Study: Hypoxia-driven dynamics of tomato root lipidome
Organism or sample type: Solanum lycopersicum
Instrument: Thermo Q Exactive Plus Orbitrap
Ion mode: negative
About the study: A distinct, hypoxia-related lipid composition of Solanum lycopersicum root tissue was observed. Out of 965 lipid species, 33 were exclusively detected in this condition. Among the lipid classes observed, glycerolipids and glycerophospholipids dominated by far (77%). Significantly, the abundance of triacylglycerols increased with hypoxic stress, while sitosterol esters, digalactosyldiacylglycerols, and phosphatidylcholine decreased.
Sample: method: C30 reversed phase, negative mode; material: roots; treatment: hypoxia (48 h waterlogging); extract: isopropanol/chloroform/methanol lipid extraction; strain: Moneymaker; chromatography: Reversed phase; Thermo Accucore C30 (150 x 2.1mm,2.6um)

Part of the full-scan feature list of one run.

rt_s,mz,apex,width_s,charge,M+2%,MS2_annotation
1046,116.927,1.3e7,71,-,-,
1046,113.925,1.0e6,112,-,-,
1051,100.932,5.1e6,27,-,-,
1067,768.555,1.2e6,10,1,12,PE 38:3; C43H80NO8P [M-H]-
1067,133.922,8.2e5,46,-,-,
1068,189.920,6.5e5,342,-,-,
1068,114.933,6.3e5,46,-,-,
1078,832.608,9.1e5,13,1,14,
1084,113.988,5.7e5,38,-,-,
1086,100.932,5.0e6,6,-,-,
1088,158.974,2.2e7,271,-,-,
1088,159.975,2.5e6,271,1,-,
1088,258.901,2.2e6,64,-,-,
1088,156.980,1.1e6,271,-,-,
1088,200.858,1.1e6,64,-,-,
1089,134.893,1.2e6,16,-,-,
1091,937.534,7.0e5,8,1,40,
1094,100.932,4.4e6,8,-,-,
1094,159.978,7.4e5,271,-,-,
1096,860.647,8.8e5,21,1,-,C47H90NO12-
1100,100.932,4.7e6,6,-,-,
1100,840.576,6.9e5,16,1,-,PS 40:3; C46H84NO10P [M-H]-
1105,114.933,5.9e5,22,-,-,
1107,116.927,1.3e7,86,-,-,
1107,142.928,6.7e5,213,-,-,
1108,100.932,5.0e6,29,-,-,
1116,113.988,6.0e5,45,-,-,
1118,858.623,1.0e6,11,1,15,PC 38:2; C46H88NO8P [M+HCOO]-
1131,116.920,2.2e6,35,1,-,
1133,118.923,9.2e5,241,-,-,
1133,114.933,6.8e5,45,-,-,
1136,133.922,7.8e5,37,-,-,
1145,113.988,6.6e5,16,-,-,
1147,116.920,2.2e6,21,-,-,
1147,113.925,1.1e6,101,-,-,
1147,842.637,7.5e5,11,1,20,C47H88NO11-
1155,770.571,3.4e6,11,1,14,
1158,100.932,4.2e6,8,-,-,
1163,100.932,5.0e6,30,-,-,
1165,117.918,5.8e5,61,-,-,
1174,698.595,8.5e5,10,1,11,C41H80NO7-
1174,766.582,7.2e5,10,1,10,
1176,116.920,2.2e6,16,-,-,
1176,812.572,6.3e5,11,1,22,
1181,842.592,2.5e6,14,1,14,PS 40:2; C46H86NO10P [M-H]-
1200,100.932,4.3e6,15,-,-,
1200,113.988,6.6e5,55,-,-,
1206,113.988,6.7e5,50,-,-,
1210,796.587,2.1e6,10,1,14,PE 40:3; C45H84NO8P [M-H]-
1214,114.933,6.4e5,11,-,-,
1218,100.932,5.0e6,22,-,-,
1218,212.910,2.2e6,239,-,-,
1218,133.922,7.7e5,75,-,-,
1219,142.928,6.6e5,51,-,-,
1225,784.587,1.1e6,11,1,13,PE 39:2; C44H84NO8P [M-H]-
1229,115.919,2.2e7,269,1,8,
1229,116.927,1.5e7,111,-,-,
1229,144.922,1.4e7,266,-,-,
1229,132.922,7.3e6,269,-,-,
1229,116.920,2.5e6,47,1,16,
1229,369.219,2.0e6,377,1,5,C22H29N2O3-
1229,682.599,2.0e6,8,1,11,
1229,117.935,1.8e6,266,-,-,
1229,145.923,1.5e6,266,-,-,
1229,113.925,1.1e6,55,-,-,
1229,133.922,8.1e5,8,-,-,
1229,114.933,7.7e5,19,-,-,
1229,100.925,5.9e5,24,1,-,
1230,339.233,1.6e6,87,1,-,
1230,888.679,1.4e6,18,1,-,C49H94NO12-
1230,750.587,7.4e5,10,1,11,
1230,101.932,7.2e5,266,-,-,
1230,796.577,7.1e5,10,1,21,
1238,160.973,6.5e5,271,1,-,
1250,856.608,9.2e5,15,1,15,C47H88NO10P [M-H]-
1258,886.655,1.7e6,11,1,18,PC 40:2; C48H92NO8P [M+HCOO]-
1266,113.988,6.3e5,22,-,-,
1271,258.901,9.2e5,27,-,-,
1272,100.932,4.7e6,40,-,-,
1272,116.920,2.1e6,24,-,-,
1272,133.922,6.8e5,27,-,-,
1272,114.933,6.4e5,13,-,-,
1274,134.893,6.1e5,19,-,-,
1277,810.602,9.0e5,11,1,14,PE 41:3; C46H86NO8P [M-H]-
1285,116.920,1.9e6,11,-,-,
1287,870.668,1.2e6,10,1,17,C49H92NO11-
1293,798.602,5.7e6,11,1,14,PE 40:2; C45H86NO8P [M-H]-
1296,116.920,1.2e6,15,-,-,
1301,133.922,6.3e5,15,-,-,
1303,116.920,1.8e6,29,-,-,
1304,258.901,8.4e5,19,-,-,
1304,113.988,6.3e5,13,-,-,
1314,870.623,1.4e6,13,1,15,C48H90NO10P [M-H]-
1314,113.988,6.9e5,23,-,-,
1317,726.626,2.0e6,10,1,12,C43H84NO7-
1317,840.603,9.5e5,11,1,22,
1319,794.613,9.9e5,11,1,14,
1325,900.671,6.0e5,11,1,17,PC 41:2; C49H94NO8P [M+HCOO]-
1330,881.652,6.2e5,10,1,22,
1335,116.920,1.2e6,7,-,-,
